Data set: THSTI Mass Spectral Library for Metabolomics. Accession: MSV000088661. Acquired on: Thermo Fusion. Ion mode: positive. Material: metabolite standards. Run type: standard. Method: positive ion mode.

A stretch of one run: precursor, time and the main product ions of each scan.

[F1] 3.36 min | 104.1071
87.044: 27%, 104.107: 100%.

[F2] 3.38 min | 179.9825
73.010: 4%, 74.006: 10%, 86.990: 12%, 88.021: 26%, 89.006: 100%, 98.990: 1%, 102.985: 14%, 105.000: 4%, 116.016: 16%, 117.000: 22%, 134.027: 23%, 135.011: 17%, 144.995: 1%, 148.815: 2%, 148.823: 1%, 162.022: 2%, 163.006: 41%.

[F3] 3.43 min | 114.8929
69.070: 63%, 72.000: 26%, 72.081: 100%, 77.043: 28%, 79.054: 79%, 96.081: 80%.

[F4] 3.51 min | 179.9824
73.011: 2%, 74.006: 11%, 86.990: 10%, 88.021: 24%, 89.006: 100%, 102.985: 11%, 105.000: 5%, 116.016: 16%, 117.000: 23%, 134.027: 22%, 135.011: 16%, 162.021: 3%, 163.006: 39%.

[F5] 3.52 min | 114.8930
57.915: 27%, 60.033: 29%, 69.070: 62%, 72.081: 78%, 74.060: 28%, 77.028: 26%, 79.054: 100%, 96.081: 79%.

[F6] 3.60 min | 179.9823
73.010: 4%, 74.006: 12%, 81.083: 1%, 86.907: 2%, 86.990: 11%, 88.021: 26%, 89.005: 100%, 102.985: 15%, 105.000: 4%, 107.016: 2%, 116.016: 15%, 117.000: 20%, 125.886: 1%, 134.027: 25%, 135.011: 14%, 140.852: 1%, 162.021: 3%, 163.006: 45%.

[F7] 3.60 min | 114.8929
69.070: 43%, 72.081: 86%, 79.054: 100%, 96.081: 61%.

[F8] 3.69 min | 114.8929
69.070: 44%, 72.081: 79%, 79.054: 100%, 96.081: 51%.

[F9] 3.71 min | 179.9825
62.934: 2%, 65.939: 1%, 73.011: 3%, 74.006: 13%, 77.032: 2%, 86.990: 9%, 88.021: 21%, 89.006: 100%, 100.896: 2%, 102.985: 12%, 105.000: 5%, 116.016: 14%, 117.000: 21%, 134.027: 18%, 135.011: 14%, 144.995: 2%, 162.022: 3%, 163.006: 41%.

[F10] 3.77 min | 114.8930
69.070: 40%, 70.011: 29%, 72.081: 100%, 79.054: 100%, 96.081: 59%.

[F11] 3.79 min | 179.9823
73.010: 4%, 74.006: 14%, 82.003: 2%, 86.029: 2%, 86.990: 11%, 88.021: 24%, 89.005: 100%, 101.880: 2%, 102.985: 10%, 105.000: 6%, 112.066: 2%, 116.016: 10%, 117.000: 26%, 134.027: 24%, 135.011: 18%, 163.006: 42%.

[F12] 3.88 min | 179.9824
74.006: 14%, 77.053: 2%, 86.990: 13%, 88.021: 25%, 88.039: 3%, 89.005: 100%, 102.985: 13%, 105.000: 6%, 116.016: 15%, 117.000: 22%, 134.027: 17%, 135.011: 15%, 163.005: 46%.

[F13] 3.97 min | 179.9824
51.034: 3%, 69.995: 3%, 74.006: 17%, 86.990: 12%, 88.021: 30%, 89.005: 100%, 97.099: 3%, 102.985: 15%, 105.000: 7%, 108.974: 3%, 116.016: 14%, 117.000: 25%, 134.027: 21%, 135.011: 16%, 163.006: 51%.

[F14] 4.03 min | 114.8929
69.070: 35%, 72.081: 86%, 79.054: 100%, 96.081: 91%.

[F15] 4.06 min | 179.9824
61.061: 3%, 74.006: 12%, 86.990: 8%, 88.021: 22%, 89.005: 100%, 97.889: 2%, 102.985: 12%, 116.016: 13%, 117.000: 17%, 130.867: 3%, 134.027: 17%, 134.162: 3%, 135.011: 15%, 163.005: 37%.

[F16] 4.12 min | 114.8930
53.954: 29%, 69.070: 50%, 72.081: 61%, 79.054: 100%, 96.081: 84%, 110.085: 27%.

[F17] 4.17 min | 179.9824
73.011: 5%, 74.006: 14%, 86.990: 15%, 88.022: 24%, 89.006: 100%, 102.985: 14%, 105.000: 5%, 116.016: 13%, 117.000: 19%, 134.027: 20%, 135.011: 17%, 136.930: 4%, 163.006: 42%, 177.004: 3%.

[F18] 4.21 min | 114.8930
69.070: 41%, 70.065: 27%, 72.081: 90%, 79.054: 100%, 83.930: 28%, 87.990: 28%, 96.081: 57%.

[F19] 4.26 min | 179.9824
74.006: 10%, 86.990: 13%, 88.021: 27%, 89.005: 100%, 102.984: 13%, 105.000: 4%, 116.016: 14%, 117.000: 20%, 127.167: 4%, 130.942: 3%, 134.027: 18%, 135.011: 14%, 154.088: 5%, 163.005: 46%.

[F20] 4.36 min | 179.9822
74.006: 14%, 86.990: 9%, 88.021: 22%, 89.005: 100%, 96.948: 4%, 102.984: 14%, 105.000: 4%, 116.016: 6%, 117.000: 23%, 134.027: 19%, 135.011: 13%, 163.006: 43%.

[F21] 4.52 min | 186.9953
54.931: 6%, 101.133: 6%, 104.992: 100%, 130.159: 8%.

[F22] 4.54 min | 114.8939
72.081: 66%, 79.054: 100%, 80.111: 30%, 96.081: 51%, 97.084: 30%, 110.128: 27%.

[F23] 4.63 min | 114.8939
55.005: 22%, 72.081: 70%, 79.054: 100%, 96.081: 70%.

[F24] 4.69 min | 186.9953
52.797: 4%, 55.622: 5%, 62.794: 5%, 96.197: 5%, 104.992: 100%, 122.812: 6%, 136.439: 5%, 141.373: 6%, 150.240: 5%, 166.356: 5%, 173.475: 16%.

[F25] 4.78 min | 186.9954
52.948: 5%, 55.035: 5%, 62.958: 5%, 73.102: 6%, 86.967: 5%, 104.992: 100%, 126.952: 6%, 136.008: 5%.

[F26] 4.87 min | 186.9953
57.967: 4%, 88.021: 5%, 99.946: 4%, 102.039: 4%, 103.915: 4%, 104.992: 100%, 112.895: 4%, 130.158: 6%, 158.920: 4%.

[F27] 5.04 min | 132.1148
72.081: 24%, 73.084: 19%, 114.091: 7%, 115.094: 100%.

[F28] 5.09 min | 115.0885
72.044: 35%, 72.081: 100%, 73.048: 26%, 73.084: 99%.

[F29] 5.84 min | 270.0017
52.944: 5%, 62.953: 6%, 104.992: 100%, 105.996: 54%, 135.836: 7%, 139.872: 5%, 151.963: 6%, 187.998: 7%.

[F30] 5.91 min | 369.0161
56.068: 4%, 106.863: 5%, 108.042: 6%, 110.931: 8%, 112.895: 7%, 162.025: 6%, 174.013: 100%, 188.018: 5%, 208.001: 13%, 239.973: 30%, 364.451: 5%, 369.014: 35%.

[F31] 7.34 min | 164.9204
82.997: 9%, 101.008: 36%, 119.019: 100%, 136.059: 6%, 137.029: 14%, 142.034: 57%, 160.044: 8%.

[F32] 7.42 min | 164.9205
101.008: 39%, 119.019: 100%, 123.901: 6%, 137.029: 16%, 142.035: 51%, 160.045: 6%.

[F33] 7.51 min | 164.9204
82.998: 8%, 101.008: 36%, 119.019: 100%, 119.963: 4%, 124.024: 5%, 137.029: 21%, 142.035: 41%, 160.045: 8%.

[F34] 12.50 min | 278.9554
54.947: 6%, 56.941: 6%, 77.032: 6%, 97.990: 6%, 122.936: 7%, 149.023: 100%, 196.917: 13%.

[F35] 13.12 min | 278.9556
112.895: 6%, 149.023: 100%, 169.116: 6%, 180.181: 6%, 196.917: 15%.

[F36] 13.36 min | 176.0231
98.975: 16%, 107.898: 6%, 111.999: 6%, 116.986: 6%, 118.086: 100%, 123.887: 6%, 149.097: 6%.

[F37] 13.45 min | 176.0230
64.999: 8%, 92.927: 5%, 98.975: 13%, 116.985: 8%, 118.086: 100%, 154.071: 6%.

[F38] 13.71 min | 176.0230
98.975: 9%, 116.986: 6%, 118.086: 100%, 126.841: 7%.

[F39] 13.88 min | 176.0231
98.975: 15%, 116.986: 11%, 118.086: 100%, 149.025: 5%.

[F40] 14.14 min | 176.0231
53.899: 6%, 57.051: 6%, 98.975: 32%, 116.986: 16%, 118.086: 100%, 122.132: 8%, 125.021: 7%, 134.996: 8%, 138.118: 8%.
